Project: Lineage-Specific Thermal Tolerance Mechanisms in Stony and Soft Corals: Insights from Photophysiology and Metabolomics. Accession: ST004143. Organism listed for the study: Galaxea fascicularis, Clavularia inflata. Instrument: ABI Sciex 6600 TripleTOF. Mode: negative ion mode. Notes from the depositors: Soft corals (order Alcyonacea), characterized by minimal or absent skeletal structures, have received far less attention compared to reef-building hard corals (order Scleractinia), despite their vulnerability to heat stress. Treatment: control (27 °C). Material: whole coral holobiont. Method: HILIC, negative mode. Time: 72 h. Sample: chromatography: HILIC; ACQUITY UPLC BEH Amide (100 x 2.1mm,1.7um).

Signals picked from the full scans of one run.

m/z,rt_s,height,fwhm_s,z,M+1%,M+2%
76.970,8,4.2e4,22,-,-,-
289.086,14,9.6e3,3,1,18,-
239.061,14,2.8e3,16,-,-,-
317.082,14,2.7e3,3,-,-,-
267.147,17,4.4e3,2,-,-,-
502.847,17,2.3e3,5,-,-,-
409.107,18,1.1e4,2,-,-,-
99.925,20,1.6e4,22,-,-,-
385.939,21,3.3e4,3,-,-,-
114.935,21,1.5e4,22,-,-,-
382.943,21,1.4e4,3,-,-,-
403.002,21,1.0e4,3,-,-,-
413.394,21,8.7e3,3,-,-,-
416.017,21,6.6e3,3,-,-,-
333.060,21,4.4e4,3,-,-,-
412.892,21,4.0e4,3,-,-,-
384.941,21,3.9e4,3,-,-,-
332.062,21,3.8e4,3,-,-,-
383.942,21,3.4e4,3,2,24,-
415.889,21,3.2e4,3,-,-,-
261.115,21,3.0e4,3,-,-,-
334.059,21,2.7e4,3,-,-,-
367.961,21,2.6e4,3,-,-,-
496.849,21,2.3e4,3,-,-,-
366.961,21,2.2e4,3,-,-,-
652.957,21,1.9e4,3,-,-,-
497.847,21,1.8e4,3,-,-,-
315.072,21,1.8e4,3,-,-,-
654.957,21,1.8e4,3,-,-,-
395.904,21,1.8e4,3,-,-,-
374.971,21,1.7e4,3,-,-,-
495.850,21,1.6e4,3,-,-,-
368.959,21,1.4e4,3,-,-,-
416.887,21,1.4e4,3,-,-,-
373.971,21,1.4e4,3,-,-,-
436.961,21,1.4e4,3,-,-,-
411.892,21,1.4e4,3,-,-,-
414.393,21,1.3e4,2,-,-,-
391.951,21,1.1e4,2,-,-,-
498.846,21,1.1e4,3,-,-,-
435.964,21,1.1e4,3,-,-,-
394.905,21,1.0e4,3,-,-,-
419.980,21,1.0e4,3,-,-,-
397.906,21,9.0e3,3,-,-,-
402.001,21,8.6e3,3,-,-,-
365.962,21,8.6e3,3,-,-,-
494.852,21,8.1e3,3,-,-,-
321.001,21,7.0e3,2,-,-,-
650.960,21,6.8e3,3,-,-,-
437.041,22,4.1e4,3,-,-,-
429.266,22,2.4e4,5,-,-,-
247.100,22,2.1e4,3,-,-,-
1006.429,22,2.1e4,3,-,-,-
272.087,22,1.8e4,3,-,-,-
996.440,22,1.7e4,3,-,-,-
583.166,22,1.4e4,3,-,-,-
616.176,22,1.3e4,4,-,-,-
109.004,23,4.4e4,3,-,-,-
435.043,23,4.2e4,3,-,-,-
95.978,23,4.0e4,3,-,-,-
655.222,23,3.8e4,3,1,59,-
406.125,23,3.7e4,3,-,-,-
597.207,23,3.6e4,3,1,38,-
402.128,23,3.5e4,3,-,-,-
461.131,23,3.5e4,3,-,-,-
263.066,23,3.4e4,3,-,-,-
623.197,23,2.8e4,3,1,58,-
163.050,23,2.8e4,3,-,-,-
335.086,23,2.7e4,4,-,-,-
283.041,23,2.7e4,3,-,-,-
397.113,23,2.6e4,4,-,-,-
200.056,23,2.5e4,3,-,-,-
234.331,23,2.5e4,3,-,-,-
320.077,23,2.5e4,3,-,-,-
595.197,23,2.4e4,3,-,-,-
650.207,23,2.4e4,3,-,-,-
764.241,23,2.2e4,3,-,-,-
279.061,23,2.2e4,3,-,-,-
455.074,23,2.2e4,3,-,-,-
513.160,23,2.1e4,3,-,-,-
260.068,23,2.0e4,3,-,-,-
504.160,23,2.0e4,3,-,-,-
525.159,23,1.9e4,3,-,-,-
526.157,23,1.8e4,3,-,-,-
905.317,23,1.6e4,3,-,-,-
634.178,23,1.6e4,3,-,-,-
65.014,23,1.6e4,3,-,-,-
585.179,23,1.5e4,3,-,-,-
369.074,23,1.5e4,3,-,-,-
98.951,23,1.3e4,3,-,-,-
630.201,23,4.5e4,3,-,-,-
458.153,23,4.4e4,3,1,49,-
264.051,23,4.2e4,3,-,-,-
544.156,23,4.2e4,6,-,-,-
415.184,23,4.1e4,4,-,-,-
223.071,23,4.0e4,3,-,-,-
215.055,23,4.0e4,3,-,-,-
451.123,23,3.9e4,3,-,-,-
561.414,23,3.8e4,2,-,-,-
501.153,23,3.8e4,3,-,-,-
